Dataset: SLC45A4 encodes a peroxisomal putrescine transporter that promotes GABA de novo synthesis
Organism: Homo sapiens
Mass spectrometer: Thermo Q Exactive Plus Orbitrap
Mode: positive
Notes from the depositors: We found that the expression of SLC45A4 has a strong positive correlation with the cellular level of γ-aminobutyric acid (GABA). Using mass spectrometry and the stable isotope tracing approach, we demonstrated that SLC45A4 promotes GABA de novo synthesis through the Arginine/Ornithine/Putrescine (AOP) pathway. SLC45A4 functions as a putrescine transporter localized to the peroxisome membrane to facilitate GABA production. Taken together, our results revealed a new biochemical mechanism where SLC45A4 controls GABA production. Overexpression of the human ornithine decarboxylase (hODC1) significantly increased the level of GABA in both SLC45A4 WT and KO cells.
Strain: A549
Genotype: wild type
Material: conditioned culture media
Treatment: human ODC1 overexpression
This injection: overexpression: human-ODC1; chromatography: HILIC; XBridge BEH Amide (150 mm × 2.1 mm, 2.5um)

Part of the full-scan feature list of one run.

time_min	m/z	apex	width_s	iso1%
8.75	140.057	7.1e4	10	-
8.75	169.058	7.1e4	7	-
8.75	227.034	6.2e4	8	-
8.75	379.076	5.4e4	7	-
8.75	225.072	5.2e4	72	-
8.75	268.010	5.0e4	8	-
8.75	394.087	4.9e4	7	-
8.75	120.102	4.2e4	52	-
8.75	76.076	3.9e4	27	-
8.76	110.072	1.9e5	16	-
8.76	451.288	4.0e4	5	-
8.76	224.018	3.8e4	5	-
8.77	240.180	5.7e4	71	-
8.77	206.129	4.3e4	81	-
8.77	166.051	4.1e4	44	-
8.77	131.034	4.1e4	4	-
8.77	222.170	3.9e4	6	-
8.77	361.059	2.1e5	6	-
8.77	291.950	1.4e5	6	-
8.77	178.022	6.4e4	110	-
8.77	333.060	5.9e4	5	-
8.77	153.077	4.8e4	14	-
8.77	226.165	4.7e4	83	-
8.77	145.134	4.2e4	60	-
8.77	123.081	3.9e4	4	-
8.78	171.076	8.9e4	8	-
8.78	207.998	7.3e4	8	-
8.78	392.264	4.2e4	18	-
8.78	113.054	4.1e4	18	-
8.78	460.984	4.0e4	3	-
8.78	115.062	8.0e4	82	-
8.78	117.066	7.1e4	25	-
8.79	182.032	6.4e4	67	-
8.80	134.118	4.5e4	69	-
8.80	111.017	6.5e4	66	-
8.80	119.086	4.7e4	4	-
8.80	188.092	4.4e4	29	-
8.80	392.288	3.8e4	10	-
8.81	127.123	6.3e4	81	-
8.81	142.134	5.5e4	67	-
8.81	131.056	4.1e4	16	-
8.82	173.129	4.5e4	67	-
8.84	76.076	3.8e4	33	-
8.85	72.082	5.3e4	65	-
8.86	285.174	4.0e4	10	-
8.87	317.209	4.7e4	37	-
8.88	175.001	1.1e5	67	-
8.89	261.131	4.0e4	29	-
8.92	184.046	4.3e4	35	-
8.94	178.009	1.8e5	17	-
8.94	199.991	4.8e4	17	-
8.95	119.086	5.2e4	9	-
8.96	247.004	3.9e4	25	-
8.97	147.162	8.7e4	61	-
8.98	153.209	5.1e4	59	-
8.98	135.176	6.3e4	60	-
8.99	180.978	5.2e4	32	-
9.01	116.090	5.0e4	136	-
9.04	481.317	4.3e4	14	-
9.04	680.442	4.1e4	28	-
9.05	200.023	1.8e5	60	-
9.05	355.011	5.8e4	5	-
9.07	119.086	5.7e4	6	-
9.07	200.237	4.7e4	127	-
9.12	241.050	1.2e5	62	-
9.12	252.189	4.0e4	20	-
9.12	226.165	4.0e4	23	-
9.12	404.249	4.0e4	2	-
9.12	280.954	5.0e4	30	-
9.13	222.005	1.3e5	34	-
9.13	157.170	6.8e4	88	-
9.14	355.233	4.5e4	52	-
9.15	262.981	8.2e4	31	-
9.15	184.889	8.1e4	40	-
9.15	167.049	5.3e4	70	-
9.20	168.946	4.0e4	33	-
9.22	144.928	7.3e4	39	-
9.22	264.846	4.1e4	13	-
9.22	460.276	4.2e4	22	-
9.24	227.128	3.8e4	16	-
9.25	94.066	4.1e4	31	-
9.26	82.053	4.0e4	26	-
9.26	584.356	4.0e4	11	-
9.34	114.067	4.4e4	16	-
9.34	228.983	4.2e4	11	-
9.35	189.073	1.5e5	72	-
9.35	142.948	6.9e4	40	-
9.35	680.442	3.8e4	3	-
9.36	200.201	4.0e4	6	-
9.37	87.067	7.7e4	71	-
9.37	168.077	3.9e4	3	-
9.37	197.090	6.2e4	23	-
9.37	342.176	4.3e4	17	-
9.39	140.057	4.5e4	6	-
9.39	163.983	4.2e4	4	-
9.39	380.255	4.1e4	4	-
9.39	301.056	4.0e4	11	-
9.39	392.287	3.9e4	7	-
9.40	259.115	4.2e4	8	-
9.42	160.097	5.4e4	110	-
9.42	84.056	4.1e4	14	-
9.44	123.085	6.3e4	18	-
9.45	385.210	4.3e4	4	-
9.45	215.053	4.1e4	5	-
9.46	338.108	5.0e4	36	-
9.46	284.134	4.8e4	15	-
9.46	174.149	4.0e4	17	-
9.46	327.141	1.5e5	10	-
9.46	320.035	1.1e5	7	-
9.46	182.067	9.0e4	521	-
9.46	226.034	6.7e4	14	-
9.46	209.078	4.7e4	18	-
9.47	175.108	3.9e4	6	-
9.48	298.053	2.1e5	10	-
9.48	271.079	5.4e4	11	-
9.48	181.134	4.8e4	77	-
9.48	355.233	4.2e4	15	-
9.48	245.063	4.2e4	4	-
9.48	222.149	3.9e4	29	-
9.48	230.079	1.2e5	379	-
9.48	201.037	5.8e4	3	-
9.48	146.092	5.0e4	101	-
9.49	206.129	4.3e4	88	-
9.49	264.846	7.0e4	7	-
9.49	459.304	5.6e4	110	-
9.49	266.160	4.7e4	33	-
9.49	180.894	4.1e4	3	-
9.50	198.113	5.1e4	82	-
9.51	222.062	1.0e5	32	-
9.51	250.057	8.4e4	14	-
9.51	169.086	4.5e4	13	-
9.51	179.118	4.5e4	70	-
9.51	460.276	3.9e4	6	-
9.52	284.870	9.1e4	24	-
9.52	183.113	3.8e4	13	-
9.52	388.342	9.2e4	55	-
9.52	237.133	5.2e4	226	-
9.52	392.287	4.2e4	19	-
9.52	197.128	3.8e4	26	-
9.53	158.913	1.4e5	12	-
9.53	382.837	1.3e5	7	-
9.53	278.862	1.2e5	9	-
9.53	144.934	6.7e4	11	-
9.53	164.079	6.0e4	372	-
9.53	264.884	5.8e4	9	-
9.53	112.076	5.2e4	24	-
9.53	377.882	4.8e4	5	-
9.53	113.054	4.3e4	74	-
9.53	278.132	4.1e4	5	-
9.53	327.994	3.9e4	5	-
9.54	200.128	1.7e5	82	-
9.54	184.035	8.9e4	9	-
9.54	226.144	6.3e4	638	-
9.54	276.196	5.8e4	9	-
9.54	244.227	4.8e4	19	-
9.54	372.926	4.4e4	3	-
9.54	293.098	4.1e4	5	-
9.54	252.977	1.4e5	5	-
9.54	240.906	1.0e5	7	-
9.54	196.097	5.7e4	49	-
9.54	235.951	4.8e4	4	-
9.54	167.107	4.7e4	76	-
9.54	185.019	4.5e4	5	-
9.54	154.123	4.3e4	17	-
9.54	199.046	4.1e4	10	-
9.54	244.264	4.1e4	8	-
9.54	211.097	4.0e4	7	-
9.55	133.028	8.6e4	6	-
9.55	227.175	4.0e4	37	-
9.56	116.046	1.2e5	45	-
9.56	140.045	9.7e4	32	-
9.56	158.056	6.9e4	21	-
9.56	305.159	6.6e4	52	-
9.56	240.108	6.1e4	21	-
9.56	142.086	4.6e4	33	-
9.56	95.086	4.2e4	12	-
9.57	437.815	6.3e4	6	-
9.57	99.045	5.5e4	141	-
9.57	157.050	5.3e4	97	-
9.57	432.859	5.3e4	4	-
9.57	143.082	4.3e4	60	-
9.57	442.770	4.2e4	4	-
9.57	153.091	3.9e4	8	-
9.57	125.071	1.8e5	741	-
9.58	278.211	4.5e4	52	-
9.58	315.123	1.4e5	142	-
9.58	371.316	1.2e5	55	-
9.58	195.114	9.6e4	349	-
9.58	220.118	5.9e4	64	-
9.58	237.159	5.7e4	9	-
9.58	184.133	5.0e4	128	-
9.58	198.062	5.0e4	15	-
9.58	210.113	4.9e4	55	-
9.58	240.131	4.9e4	38	-
9.58	264.253	4.8e4	98	-
9.58	481.317	4.8e4	6	-
9.58	256.154	4.7e4	51	-
9.58	185.117	4.6e4	13	-
9.58	103.039	4.2e4	26	-
9.59	406.280	1.4e5	29	-
